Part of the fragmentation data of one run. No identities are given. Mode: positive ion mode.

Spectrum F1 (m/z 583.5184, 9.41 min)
# MINOR, 0-20%
213.1789 221.1106 226.2208 235.0711 242.8638 415.8195 527.9672 537.9610
# MAJOR, 20-100%
265.2495 283.2639

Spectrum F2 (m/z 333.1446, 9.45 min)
# MAJOR, 20-100%
107.0684 119.0808 162.9086 292.8624 331.2042 331.2374

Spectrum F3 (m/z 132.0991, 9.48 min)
# MINOR, 0-20%
124.9731
# MAJOR, 20-100%
86.0944 132.1009

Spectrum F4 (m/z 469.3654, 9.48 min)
# MAJOR, 20-100%
104.9685 117.0913 123.0379 162.0504 287.1762 337.2044 404.0522 422.7954 467.2376 467.3310

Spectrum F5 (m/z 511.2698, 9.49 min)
# MINOR, 0-20%
140.0669 142.9570 269.1909 287.1808 309.1462 374.8832 509.5176
# MAJOR, 20-100%
142.9366 144.9322 511.2774

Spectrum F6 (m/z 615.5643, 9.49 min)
# MAJOR, 20-100%
80.9528 331.1659 430.2839 554.3842 559.4321 571.0079 599.3538 612.4998 613.4288 613.5021

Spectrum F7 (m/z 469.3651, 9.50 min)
# MAJOR, 20-100%
115.9619 117.0878 184.8920 220.9248 224.1549 255.1523 287.1728 455.3321 467.2360 467.3727

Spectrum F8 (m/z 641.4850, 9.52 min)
# MINOR, 0-20%
256.2270 301.9010 371.2839 504.3456 521.4163 600.0031 637.9681 639.5085
# MAJOR, 20-100%
497.3844 498.3911

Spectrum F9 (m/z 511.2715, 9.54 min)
# MINOR, 0-20%
144.9370 160.9436 160.9877 162.9453 373.9821 469.3964 470.3770 476.5312 511.2733
# MAJOR, 20-100%
142.9374

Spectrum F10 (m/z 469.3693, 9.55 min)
# MINOR, 0-20%
96.9218 283.1705 305.1342
# MAJOR, 20-100%
287.1719 466.9048 469.3689

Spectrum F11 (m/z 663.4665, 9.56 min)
# MINOR, 0-20%
253.2289 281.2468 283.2753 296.9284 322.8889 409.2685 607.5021 661.4301
# MAJOR, 20-100%
497.3879 663.4731

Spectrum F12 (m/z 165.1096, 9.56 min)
# MAJOR, 20-100%
123.0880 124.0891 125.0811 149.0689 165.1128

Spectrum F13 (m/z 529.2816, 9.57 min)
# MINOR, 0-20%
147.1045 158.9149 160.9572 190.8973 226.9506 275.1943 305.1498 514.5076
# MAJOR, 20-100%
142.9379 511.2786

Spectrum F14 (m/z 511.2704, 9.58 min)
# MINOR, 0-20%
107.9655 143.9402 160.9501 190.9083 212.0744 453.1653 469.3715 493.0102
# MAJOR, 20-100%
142.9371 511.2758

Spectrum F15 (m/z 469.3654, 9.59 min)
# MAJOR, 20-100%
106.9649 132.9839 175.1264 184.8933 188.0697 300.9090 303.0459 310.0896 427.2911 453.3026

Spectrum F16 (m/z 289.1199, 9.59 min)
# MAJOR, 20-100%
179.1430 185.8838 241.1515 287.1392

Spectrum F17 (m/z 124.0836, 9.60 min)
# MINOR, 0-20%
75.9473
# MAJOR, 20-100%
124.0858

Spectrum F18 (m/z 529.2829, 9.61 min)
# MINOR, 0-20%
144.9404 158.9147 160.9368 226.9495 509.9806 512.3017 527.3947
# MAJOR, 20-100%
142.9374 511.2847 529.2852

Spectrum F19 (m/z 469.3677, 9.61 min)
# MINOR, 0-20%
454.1552
# MAJOR, 20-100%
96.9236 234.0744 287.1718 369.2575 408.0589 415.9653 422.9841 453.0361 454.5575

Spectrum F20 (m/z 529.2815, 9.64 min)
# MINOR, 0-20%
144.9318 158.9098 331.2396 381.3687 433.2339 509.4368 527.0204
# MAJOR, 20-100%
142.9373 511.2848 512.2807

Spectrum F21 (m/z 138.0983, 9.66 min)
# MAJOR, 20-100%
110.0741 138.0998

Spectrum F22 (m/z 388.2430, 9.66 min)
# MAJOR, 20-100%
133.0835 189.0582 190.9779 216.9213 218.9224 220.8599 331.7882 371.2279 371.8133 386.2977

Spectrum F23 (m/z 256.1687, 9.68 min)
# MINOR, 0-20%
90.9709 129.0531 151.0933 171.8292 177.1065 195.1228 215.8849 240.1462 241.1639
# MAJOR, 20-100%
239.1463

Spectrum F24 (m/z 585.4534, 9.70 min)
# MINOR, 0-20%
123.0543 166.9171 184.8906 294.9388 393.2178 417.2083 421.4062 531.4124 582.4379
# MAJOR, 20-100%
585.4564

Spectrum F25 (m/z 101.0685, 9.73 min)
# MINOR, 0-20%
100.0761 100.1133
# MAJOR, 20-100%
101.0695

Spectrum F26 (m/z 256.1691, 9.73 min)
# MINOR, 0-20%
90.9749 134.0864 175.0787 196.1232 202.0999 226.1302 238.2125
# MAJOR, 20-100%
133.0875 239.1491 240.1506

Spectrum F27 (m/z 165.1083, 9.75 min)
# MINOR, 0-20%
124.0851 125.0781 131.0675
# MAJOR, 20-100%
165.1113

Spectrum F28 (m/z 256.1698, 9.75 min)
# MINOR, 0-20%
90.0611 107.9694 133.0880 151.1032 189.0712 196.8749 227.1276 251.9025
# MAJOR, 20-100%
177.1107 239.1475

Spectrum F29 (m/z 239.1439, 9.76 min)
# MINOR, 0-20%
91.0454
# MAJOR, 20-100%
89.0555 133.0839 239.1431

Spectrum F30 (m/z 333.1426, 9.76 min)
# MINOR, 0-20%
165.9224 245.1392 274.0856 286.1189 309.9254 331.1372
# MAJOR, 20-100%
331.1970 333.1460

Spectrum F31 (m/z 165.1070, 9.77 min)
# MINOR, 0-20%
83.0572 125.0800 148.0860
# MAJOR, 20-100%
124.0815 165.1089

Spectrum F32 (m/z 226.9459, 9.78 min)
# MINOR, 0-20%
90.9465 161.9626 179.9767 184.2115
# MAJOR, 20-100%
90.9770 158.9664

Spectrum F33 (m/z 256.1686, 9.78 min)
# MINOR, 0-20%
129.0683 151.0947 174.0270 175.1214 177.1078 197.0721 240.1500 254.2472
# MAJOR, 20-100%
133.0862 239.1469

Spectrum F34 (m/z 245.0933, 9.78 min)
# MINOR, 0-20%
133.9686
# MAJOR, 20-100%
124.0857 175.0957 175.9548 216.1144

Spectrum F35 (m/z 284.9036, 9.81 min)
# MINOR, 0-20%
216.8967 228.1280
# MAJOR, 20-100%
80.9464 82.9462 91.0744 133.0832 158.9572 216.9191 267.1487 279.8983

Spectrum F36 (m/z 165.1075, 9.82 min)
# MAJOR, 20-100%
94.9411 108.0815 124.0828 125.0811 148.0937

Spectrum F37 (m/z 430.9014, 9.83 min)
# MINOR, 0-20%
90.9748 221.1375 225.1492 288.9611
# MAJOR, 20-100%
158.9612 171.0587 206.8696 226.9494 415.2588 429.2853

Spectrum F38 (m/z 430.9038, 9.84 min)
# MINOR, 0-20%
90.9766 135.0001 167.1195 217.0954 296.9579 362.9367 363.9872 428.8548
# MAJOR, 20-100%
158.9646 226.9494

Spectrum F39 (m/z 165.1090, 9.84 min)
# MINOR, 0-20%
124.0880 126.0951 148.0931
# MAJOR, 20-100%
165.1088

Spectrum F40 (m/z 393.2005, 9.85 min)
# MAJOR, 20-100%
90.9745 158.9651 190.0450 190.8969 196.1350 226.9425 226.9792 256.1320 322.9696 374.2276

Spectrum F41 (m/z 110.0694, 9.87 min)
# MINOR, 0-20%
93.0379
# MAJOR, 20-100%
110.0726

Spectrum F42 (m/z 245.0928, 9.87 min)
# MAJOR, 20-100%
124.0823 190.0773 228.0281

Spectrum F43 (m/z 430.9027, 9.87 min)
# MAJOR, 20-100%
90.9773 158.9661 226.9494 284.9831 294.9377 314.9939 379.0150 391.2173 429.2402 429.3212

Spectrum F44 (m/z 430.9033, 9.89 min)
# MINOR, 0-20%
90.9786 170.9720 250.8813 294.9370 344.9154 429.2246 429.2661 429.3009
# MAJOR, 20-100%
158.9621 226.9521

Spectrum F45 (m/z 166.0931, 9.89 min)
# MINOR, 0-20%
109.0380
# MAJOR, 20-100%
123.0912 124.0857 135.9645 147.0900

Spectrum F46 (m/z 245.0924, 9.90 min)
# MAJOR, 20-100%
106.9472 163.1018 184.0844 200.8570 213.1040

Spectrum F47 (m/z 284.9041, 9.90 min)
# MINOR, 0-20%
283.1207
# MAJOR, 20-100%
82.9414 148.0131 148.9260 158.9562 177.9757 241.2682 279.8874

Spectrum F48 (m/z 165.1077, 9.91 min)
# MINOR, 0-20%
123.0914 125.1667 148.0783
# MAJOR, 20-100%
125.0693 165.1104

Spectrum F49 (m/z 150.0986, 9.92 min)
# MAJOR, 20-100%
80.9485 94.0635 109.0716

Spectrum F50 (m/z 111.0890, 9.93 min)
# MINOR, 0-20%
110.0555 111.0657
# MAJOR, 20-100%
110.0787 111.0914

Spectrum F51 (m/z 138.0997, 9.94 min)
# MINOR, 0-20%
96.0853 97.0767 102.0771 121.1054
# MAJOR, 20-100%
138.1007

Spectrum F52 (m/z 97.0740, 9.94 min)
# MINOR, 0-20%
97.0992
# MAJOR, 20-100%
97.0757

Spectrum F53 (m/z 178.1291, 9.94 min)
# MAJOR, 20-100%
98.0577 136.1025 137.1067 138.1012 149.0724 158.9621 161.0755

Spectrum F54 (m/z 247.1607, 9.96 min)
# MINOR, 0-20%
125.0887 148.0876 189.1132 206.1360 207.1404 211.9237 236.9282
# MAJOR, 20-100%
124.0868 228.9351 247.1641

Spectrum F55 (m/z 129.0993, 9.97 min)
# MAJOR, 20-100%
89.0089 106.9613 129.0982

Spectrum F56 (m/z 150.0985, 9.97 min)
# MAJOR, 20-100%
110.0815 112.9688 116.9733 118.9696 120.0269 122.0945 127.0106 132.9685 135.9698 146.0275

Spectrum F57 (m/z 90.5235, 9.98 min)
# MINOR, 0-20%
79.0180 80.9923 90.5238
# MAJOR, 20-100%
88.0231

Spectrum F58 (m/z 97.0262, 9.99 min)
# MINOR, 0-20%
90.9450
# MAJOR, 20-100%
74.9379 87.0040 88.0210

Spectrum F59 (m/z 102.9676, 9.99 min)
# MINOR, 0-20%
79.0117 82.0218 84.9797 88.0621 91.0278 97.0283 101.0283
# MAJOR, 20-100%
84.9592 88.0230 102.9688

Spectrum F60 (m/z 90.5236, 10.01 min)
# MINOR, 0-20%
88.5224 88.6096
# MAJOR, 20-100%
79.0167 88.0217 90.5240

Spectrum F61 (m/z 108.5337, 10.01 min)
# MAJOR, 20-100%
87.0044 89.9590 90.9460 96.0081 97.0100 98.0135 98.9681 100.0103 105.0142 107.0102

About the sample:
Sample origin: Homo sapiens
Mass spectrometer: maXis
Study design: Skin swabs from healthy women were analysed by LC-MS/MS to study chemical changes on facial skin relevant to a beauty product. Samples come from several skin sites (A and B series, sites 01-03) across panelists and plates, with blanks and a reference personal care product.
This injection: extract: ethanol-water 1:1; clinical group: healthy; method: C18 reverse phase, ESI positive, maXis; material: facial skin swab
Project: Shiseido skin samples
Accession: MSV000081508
